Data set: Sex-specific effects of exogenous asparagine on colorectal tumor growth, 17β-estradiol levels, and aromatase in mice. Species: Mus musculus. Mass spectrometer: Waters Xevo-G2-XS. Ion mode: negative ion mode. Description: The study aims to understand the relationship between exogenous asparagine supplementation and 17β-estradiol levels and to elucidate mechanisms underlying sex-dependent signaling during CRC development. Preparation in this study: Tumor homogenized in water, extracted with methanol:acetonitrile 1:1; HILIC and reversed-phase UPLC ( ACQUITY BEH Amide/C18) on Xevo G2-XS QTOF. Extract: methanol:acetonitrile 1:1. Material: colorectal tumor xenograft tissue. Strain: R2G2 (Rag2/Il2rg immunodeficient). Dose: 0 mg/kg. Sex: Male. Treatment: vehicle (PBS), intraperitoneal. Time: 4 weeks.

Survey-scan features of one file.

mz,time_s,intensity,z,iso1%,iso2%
327.218,76,1.6e3,-,-,-
178.050,76,1.4e3,-,-,-
810.682,76,1.2e3,-,-,-
232.027,76,1.1e3,-,-,-
1003.683,76,1.1e3,-,-,-
822.550,76,9.9e2,-,-,-
803.566,76,9.6e2,-,-,-
792.491,77,3.7e3,-,-,-
726.498,77,2.4e3,-,-,-
278.989,77,1.9e3,-,-,-
233.151,77,1.4e3,-,-,-
870.695,77,1.2e3,-,-,-
886.610,77,1.0e3,-,-,-
869.681,77,1.0e3,-,-,-
267.195,77,1.2e3,-,-,-
799.551,78,1.8e3,-,-,-
907.631,78,9.8e2,1,59,-
878.599,78,9.6e2,-,-,-
858.697,78,9.4e2,-,-,-
823.541,78,9.0e2,1,62,-
980.765,78,1.2e3,-,-,-
241.179,78,6.7e3,-,-,-
422.201,78,1.3e3,-,-,-
795.510,79,4.0e3,1,59,-
193.008,79,9.5e2,-,-,-
218.026,79,4.4e3,-,-,-
423.176,79,2.9e3,-,-,-
334.257,79,1.3e3,-,-,-
758.578,79,1.2e3,-,-,-
423.172,79,2.7e3,-,-,-
278.986,79,1.4e3,-,-,-
328.019,79,1.4e3,-,-,-
135.970,79,1.0e3,-,-,-
740.517,80,3.3e3,-,-,-
218.029,80,4.6e3,-,-,-
853.650,80,9.8e2,-,-,-
243.043,80,5.9e3,-,-,-
331.106,80,1.2e3,-,-,-
238.035,80,2.2e3,-,-,-
100.003,80,1.0e3,-,-,-
